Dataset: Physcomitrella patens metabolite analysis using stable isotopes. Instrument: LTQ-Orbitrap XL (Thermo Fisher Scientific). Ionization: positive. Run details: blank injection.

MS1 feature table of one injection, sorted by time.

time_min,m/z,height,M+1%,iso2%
7.36,152.477,3.8e3,-,-
7.36,327.123,3.4e3,-,-
7.36,218.042,3.3e3,-,-
7.36,304.175,3.2e3,-,-
7.36,272.001,3.1e3,-,-
7.36,261.149,3.1e3,-,-
7.36,159.113,3.0e3,-,-
7.40,195.993,1.4e4,-,-
7.40,300.290,1.0e4,-,-
7.40,190.047,1.0e4,-,-
7.40,219.031,7.8e3,-,-
7.40,169.027,7.8e3,-,-
7.40,116.524,7.4e3,-,-
7.40,312.013,6.6e3,-,-
7.40,199.975,5.5e3,-,-
7.40,285.279,5.3e3,-,-
7.40,213.185,4.9e3,-,-
7.40,144.024,4.3e3,-,-
7.40,508.188,4.3e3,-,-
7.40,246.170,4.0e3,-,-
7.40,109.022,3.7e3,-,-
7.40,306.264,3.6e3,-,-
7.40,135.101,3.6e3,-,-
7.40,481.155,3.5e3,-,-
7.40,152.071,3.3e3,-,-
7.40,111.968,3.0e3,-,-
7.40,212.149,2.9e3,-,-
7.44,223.040,2.1e4,-,-
7.44,284.267,9.6e3,-,-
7.44,167.031,9.2e3,-,-
7.44,272.258,5.1e3,-,-
7.44,130.159,4.4e3,-,-
7.44,304.248,4.1e3,-,-
7.44,128.107,3.2e3,-,-
7.44,143.040,3.1e3,-,-
7.44,285.242,2.9e3,-,-
7.48,112.018,2.1e4,-,-
7.48,122.964,1.9e4,-,-
7.48,130.008,8.8e3,-,-
7.48,110.522,6.6e3,-,-
7.48,175.036,4.8e3,-,-
7.48,287.889,4.6e3,-,-
7.48,287.222,4.3e3,-,-
7.48,202.180,3.3e3,-,-
7.48,134.039,3.0e3,-,-
7.52,245.009,9.1e3,-,-
7.52,538.148,4.1e3,-,-
7.52,188.636,3.1e3,-,-
7.52,101.096,3.1e3,-,-
7.56,176.032,2.3e4,-,-
7.56,176.922,4.2e3,-,-
7.56,128.043,3.6e3,-,-
7.56,578.577,3.5e3,-,-
7.61,578.709,3.8e3,-,-
7.61,301.293,3.4e3,-,-
7.61,578.749,3.1e3,-,-
7.61,205.026,3.1e3,-,-
7.65,138.507,1.2e4,-,-
7.65,282.963,8.5e3,-,-
7.65,194.042,5.4e3,-,-
7.65,120.110,3.2e3,-,-
7.65,702.213,2.9e3,-,-
7.73,261.009,4.2e3,-,-
7.77,139.963,2.0e4,-,-
7.77,149.961,9.5e3,-,-
7.77,578.641,4.2e3,-,-
7.77,143.034,4.1e3,-,-
7.81,232.974,1.2e4,-,-
7.81,217.957,1.1e4,-,-
7.81,110.522,6.6e3,-,-
7.81,264.132,4.6e3,-,-
7.81,172.974,3.2e3,-,-
7.85,169.086,7.8e3,-,-
7.85,159.101,4.6e3,-,-
7.85,232.966,3.2e3,-,-
7.85,578.769,3.1e3,-,-
7.89,124.039,1.8e4,-,-
7.89,149.023,5.7e3,-,-
7.89,155.070,4.9e3,-,-
7.89,143.070,4.1e3,-,-
7.89,169.049,3.6e3,-,-
7.89,422.326,3.3e3,-,-
7.89,154.086,3.2e3,-,-
7.89,125.096,2.9e3,-,-
7.93,204.123,6.8e3,-,-
7.93,186.076,4.8e3,-,-
7.93,183.138,3.7e3,-,-
7.93,168.065,3.1e3,-,-
7.97,186.981,8.9e3,-,-
7.97,186.960,7.3e3,-,-
7.97,232.970,6.7e3,-,-
7.97,246.170,3.9e3,-,-
7.97,183.065,3.7e3,-,-
8.01,232.975,1.2e4,-,-
8.01,112.018,1.1e4,-,-
8.01,233.946,5.7e3,-,-
8.01,181.988,4.6e3,-,-
8.01,151.112,3.9e3,-,-
8.01,200.184,3.1e3,-,-
8.09,197.640,4.0e3,-,-
8.09,132.102,3.1e3,-,-
8.09,188.128,3.0e3,-,-
8.13,190.995,6.9e3,-,-
8.13,332.120,6.6e3,-,-
8.13,254.009,6.1e3,-,-
8.13,182.981,5.0e3,-,-
8.13,241.074,3.2e3,-,-
8.17,232.985,1.1e4,-,-
8.22,232.995,2.9e3,-,-
8.26,112.018,2.4e4,-,-
8.26,217.957,1.9e4,-,-
8.26,274.007,1.1e4,-,-
8.26,277.009,1.0e4,-,-
8.26,181.988,8.4e3,-,-
8.26,111.522,8.2e3,-,-
8.26,456.919,7.4e3,-,-
8.26,234.984,7.0e3,-,-
8.26,189.958,6.5e3,-,-
8.26,332.905,3.6e3,-,-
8.26,578.655,3.3e3,-,-
8.26,217.953,2.9e3,-,-
8.30,232.975,1.1e4,-,-
8.30,176.930,6.3e3,-,-
8.30,131.070,4.9e3,-,-
8.30,157.122,4.8e3,-,-
8.30,578.700,4.5e3,-,-
8.30,272.020,3.2e3,-,-
8.30,180.074,3.1e3,-,-
8.30,243.195,3.1e3,-,-
8.30,215.128,3.0e3,-,-
8.34,204.087,6.8e3,-,-
8.34,159.065,5.1e3,-,-
8.38,141.963,4.6e3,-,-
8.38,186.952,4.5e3,-,-
8.38,201.148,3.3e3,-,-
8.42,247.081,4.3e3,-,-
8.42,228.159,3.4e3,-,-
8.46,232.989,5.3e3,-,-
8.50,110.522,4.8e3,-,-
8.50,199.021,3.0e3,-,-
8.54,210.024,3.1e3,-,-
8.58,303.884,2.0e4,-,-
8.58,112.018,1.4e4,-,-
8.58,143.959,3.4e3,-,-
8.58,192.957,3.0e3,-,-
8.62,181.988,4.0e3,-,-
8.62,578.983,3.7e3,-,-
8.67,255.195,3.9e3,-,-
8.67,304.175,3.0e3,-,-
8.71,102.055,3.7e3,-,-
8.71,232.964,3.2e3,-,-
8.87,227.201,7.4e3,-,-
8.87,578.928,3.4e3,-,-
8.91,255.232,1.9e4,-,-
8.91,197.640,4.0e3,-,-
8.91,120.110,4.0e3,-,-
8.95,187.133,4.6e3,-,-
8.95,159.965,3.0e3,-,-
8.99,583.207,3.0e3,-,-
9.03,176.930,7.6e3,-,-
9.07,303.884,2.5e4,-,-
9.07,112.018,2.0e4,-,-
9.07,186.981,1.3e4,-,-
9.07,186.952,3.5e3,-,-
9.12,176.924,3.1e3,-,-
9.16,232.986,8.9e3,-,-
9.16,176.930,4.9e3,-,-
9.16,229.032,4.8e3,-,-
9.16,110.522,4.6e3,-,-
9.16,232.999,3.1e3,-,-
9.20,234.984,6.4e3,-,-
9.20,185.154,5.0e3,-,-
9.20,145.953,3.8e3,-,-
9.20,152.477,3.6e3,-,-
9.20,182.981,3.3e3,-,-
9.20,337.975,3.0e3,-,-
9.24,538.149,3.0e3,-,-
9.28,186.981,6.8e3,-,-
9.28,150.014,6.1e3,-,-
9.28,211.169,3.0e3,-,-
9.28,210.061,3.0e3,-,-
9.36,232.976,1.5e4,-,-
9.36,182.982,5.9e3,-,-
9.36,186.960,3.5e3,-,-
9.36,201.112,3.0e3,-,-
9.45,176.930,5.9e3,-,-
9.49,112.018,9.5e3,-,-
9.49,181.988,4.3e3,-,-
9.49,182.988,4.0e3,-,-
9.53,154.131,3.3e3,-,-
9.53,125.096,3.1e3,-,-
9.61,164.948,6.4e3,-,-
9.61,126.998,3.9e3,-,-
9.65,155.011,6.6e3,-,-
9.65,157.159,5.6e3,-,-
9.70,134.987,1.8e4,-,-
9.70,135.945,1.7e4,-,-
9.70,129.127,1.5e4,-,-
9.70,111.117,4.6e3,-,-
9.70,286.274,3.3e3,-,-
9.74,187.964,1.9e4,-,-
9.74,136.953,1.7e4,-,-
9.74,181.011,1.5e4,-,-
9.74,139.112,9.1e3,-,-
9.74,196.097,5.1e3,-,-
9.74,209.006,4.6e3,-,-
9.74,578.404,3.0e3,-,-
9.78,133.086,1.7e4,-,-
9.78,146.938,1.6e4,-,-
9.78,101.060,8.4e3,-,-
9.78,152.997,5.4e3,-,-
9.78,113.060,4.5e3,-,-
9.78,213.923,3.9e3,-,-
9.78,190.144,3.5e3,-,-
9.82,179.070,3.0e4,-,-
9.82,224.128,1.4e4,-,-
9.82,154.159,1.3e4,-,-
9.82,205.071,1.2e4,-,-
9.82,155.107,9.9e3,-,-
9.82,143.143,6.2e3,-,-
9.82,127.112,5.1e3,-,-
9.82,145.122,3.9e3,-,-
9.82,186.952,3.7e3,-,-
9.82,269.284,3.4e3,-,-
9.86,181.122,4.0e3,-,-
9.90,112.018,7.1e3,-,-
9.95,150.044,3.8e3,-,-
9.95,197.636,3.5e3,-,-
9.99,269.248,8.2e3,-,-
9.99,110.522,3.4e3,-,-
9.99,109.101,3.0e3,-,-
10.03,210.061,1.8e4,-,-
10.03,175.024,5.6e3,-,-
10.07,337.975,1.5e4,-,-
10.07,112.018,1.3e4,-,-
10.07,193.034,5.6e3,-,-
10.11,209.024,3.1e4,-,-
10.11,113.133,2.8e4,-,-
10.11,245.045,2.0e4,-,-
10.11,172.170,1.5e4,-,-
10.11,287.980,1.3e4,-,-
10.11,196.038,1.3e4,-,-
10.11,291.951,7.6e3,-,-
10.11,107.070,7.2e3,-,-
10.11,228.034,6.6e3,-,-
10.11,197.637,6.3e3,-,-
10.11,242.982,5.5e3,-,-
10.11,191.949,4.9e3,-,-
10.11,181.988,4.6e3,-,-
10.11,187.060,4.1e3,-,-
10.11,583.207,3.3e3,-,-
10.11,173.071,3.3e3,-,-
10.11,220.097,3.3e3,-,-
10.11,1314.577,3.2e3,-,-
10.11,301.293,2.9e3,-,-
10.11,161.469,2.9e3,-,-
10.15,110.522,3.9e3,-,-
10.32,112.018,1.9e4,-,-
10.32,186.981,1.5e4,-,-
10.32,232.974,1.2e4,-,-
10.32,232.989,1.0e4,-,-
10.32,176.930,7.9e3,-,-
10.32,246.995,4.1e3,-,-
10.32,111.522,3.5e3,-,-
10.32,263.980,3.4e3,-,-
10.36,173.117,7.1e3,-,-
10.52,186.981,5.8e3,-,-
10.52,182.982,4.8e3,-,-
10.57,578.763,3.5e3,-,-
10.69,115.112,3.9e3,-,-
10.73,255.988,3.0e4,-,-
10.73,237.959,2.8e4,-,-
10.73,236.939,2.7e4,-,-
10.73,283.983,2.6e4,-,-
10.73,204.985,2.4e4,-,-
10.73,236.975,2.4e4,-,-
10.73,135.945,2.3e4,-,-
10.73,274.007,2.2e4,-,-
10.73,145.930,2.2e4,-,-
10.73,100.510,2.2e4,-,-
10.73,304.892,2.0e4,-,-
10.73,194.941,2.0e4,-,-
10.73,456.919,1.8e4,-,-
10.73,281.001,1.8e4,-,-
10.73,297.015,1.7e4,-,-
10.73,204.967,1.6e4,-,-
10.73,277.009,1.6e4,-,-
10.73,181.988,1.5e4,-,-
10.73,201.008,1.5e4,-,-
10.73,111.522,1.5e4,-,-
10.73,189.958,1.5e4,-,-
10.73,259.050,1.4e4,-,-
10.73,140.962,1.4e4,-,-
10.73,332.905,1.4e4,-,-
10.73,330.007,1.3e4,-,-
10.73,128.951,1.3e4,-,-
10.73,207.969,1.3e4,-,-
10.73,232.973,1.3e4,-,-
10.73,410.895,1.2e4,-,-
10.73,156.966,1.2e4,-,-
10.73,187.957,1.1e4,-,-
10.73,234.984,1.1e4,-,-
10.73,176.930,1.1e4,-,-
10.73,176.923,8.3e3,-,-
10.73,234.959,8.1e3,-,-
10.73,197.638,8.0e3,-,-
10.73,241.216,7.8e3,-,-
10.73,210.964,7.7e3,-,-
10.73,218.024,7.7e3,-,-
10.73,192.953,7.4e3,-,-
10.73,232.999,7.4e3,-,-
10.73,189.962,7.3e3,-,-
10.73,232.970,6.8e3,-,-
10.73,238.977,6.8e3,-,-
10.73,252.011,6.7e3,-,-
10.73,188.638,6.7e3,-,-
10.73,113.017,6.5e3,-,-
10.73,188.625,6.3e3,-,-
10.73,188.633,6.3e3,-,-
10.73,232.959,6.2e3,-,-
10.73,188.641,6.1e3,-,-
10.73,232.993,6.0e3,-,-
10.73,176.972,5.8e3,-,-
10.73,188.613,5.8e3,-,-
10.73,578.861,5.6e3,-,-
10.73,188.623,5.4e3,-,-
10.73,578.837,5.3e3,-,-
10.73,258.983,5.2e3,-,-
10.73,190.951,5.1e3,-,-
10.73,169.122,5.1e3,-,-
10.73,159.962,5.1e3,-,-
10.73,225.988,5.0e3,-,-
10.73,578.799,4.8e3,-,-
10.73,233.003,4.7e3,-,-
10.73,246.994,4.6e3,-,-
10.73,188.606,4.5e3,-,-
10.73,278.986,4.5e3,-,-
10.73,256.235,4.5e3,-,-
10.73,277.965,4.4e3,-,-
10.73,197.154,4.2e3,-,-
10.73,256.988,4.0e3,-,-
10.73,378.911,4.0e3,-,-
10.73,582.231,4.0e3,-,-
10.73,445.174,4.0e3,-,-
10.73,263.977,4.0e3,-,-
10.73,578.820,3.9e3,-,-
10.73,383.908,3.8e3,-,-
10.73,191.006,3.7e3,-,-
10.73,210.170,3.7e3,-,-
10.73,350.915,3.6e3,-,-
10.73,217.953,3.5e3,-,-
10.73,285.242,3.5e3,-,-
10.73,239.164,3.3e3,-,-
10.73,188.653,3.3e3,-,-
10.73,181.951,3.1e3,-,-
10.73,100.112,3.1e3,-,-
10.73,248.995,3.0e3,-,-
10.73,169.049,3.0e3,-,-
10.73,115.075,2.9e3,-,-
10.76,232.984,2.6e4,-,-
10.76,310.053,1.2e4,-,-
10.76,186.959,4.9e3,-,-
10.76,232.966,4.5e3,-,-
10.76,186.952,4.5e3,-,-
10.76,337.884,4.1e3,-,-
10.76,110.522,4.0e3,-,-
10.76,191.947,3.7e3,-,-
10.76,310.957,3.5e3,-,-
10.76,289.043,3.4e3,-,-
10.76,163.000,3.4e3,-,-
10.85,130.050,5.6e3,-,-
10.89,232.975,1.4e4,-,-
11.05,118.086,3.3e3,-,-
11.10,186.981,7.5e3,-,-
11.10,191.935,4.3e3,-,-
11.14,182.982,3.5e3,-,-
11.22,405.321,3.9e3,-,-
11.22,307.083,3.3e3,-,-
11.30,186.981,8.6e3,-,-
11.35,112.018,2.1e4,-,-
11.35,303.884,1.7e4,-,-
11.35,110.522,4.1e3,-,-
11.35,232.962,3.8e3,-,-
11.35,143.959,3.2e3,-,-
11.43,268.006,1.4e4,-,-
11.43,249.995,9.6e3,-,-
11.43,314.030,5.1e3,-,-
11.47,217.003,9.3e3,-,-
11.47,175.977,3.2e3,-,-
11.55,122.060,2.7e4,-,-
11.59,171.992,4.3e3,-,-
11.63,137.132,1.1e4,-,-
11.72,141.961,4.8e3,-,-
11.76,112.018,2.5e4,-,-
11.76,232.985,1.7e4,-,-
11.76,303.884,1.4e4,-,-
11.76,186.981,9.1e3,-,-
11.76,578.721,5.0e3,-,-
11.76,110.521,4.8e3,-,-
11.76,241.074,3.8e3,-,-
